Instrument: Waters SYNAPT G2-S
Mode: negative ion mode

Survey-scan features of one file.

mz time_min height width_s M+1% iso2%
172.9771 0.86 2.2e2 13 - -
335.2285 0.86 2.1e2 12 - -
339.8358 0.86 2.1e2 19 - -
158.9506 0.86 2.0e2 6 - -
125.8994 0.86 1.7e2 23 - -
324.8770 0.88 4.7e2 9 - -
157.9313 0.88 3.3e2 23 - -
307.1582 0.88 2.7e2 14 - -
146.9489 0.88 2.3e2 14 - -
372.8964 0.88 2.0e2 10 - -
134.9598 0.88 1.8e2 7 - -
279.1627 0.90 5.1e2 13 - -
425.2580 0.90 3.7e2 35 - -
182.9541 0.90 3.4e2 20 - -
173.0814 0.90 2.9e2 10 - -
424.7886 0.90 2.3e2 5 - -
528.8252 0.91 3.4e2 35 - -
361.1658 0.91 2.2e2 18 - -
300.9022 0.91 2.0e2 20 - -
341.8313 0.91 1.9e2 10 - -
308.8630 0.93 3.1e2 9 - -
187.9397 0.93 2.4e2 10 - -
492.7841 0.93 2.1e2 13 - -
353.2131 0.95 3.1e2 10 - -
312.8395 0.95 2.9e2 23 - -
157.1233 0.95 2.5e2 26 - -
147.9418 0.95 2.3e2 6 - -
162.8917 0.95 2.1e2 10 - -
696.7410 0.95 1.9e2 11 - -
309.2017 0.95 1.5e2 9 - -
538.7849 0.98 4.0e2 7 - -
166.8653 0.98 3.7e2 52 - -
114.9902 0.98 3.1e2 7 - -
196.9841 0.98 2.2e2 7 - -
596.8131 0.98 1.9e2 9 - -
238.9317 1.00 3.0e2 7 - -
341.8365 1.02 3.3e2 29 - -
337.2005 1.02 3.3e2 7 - -
340.8553 1.02 3.1e2 13 - -
528.8185 1.02 3.0e2 15 - -
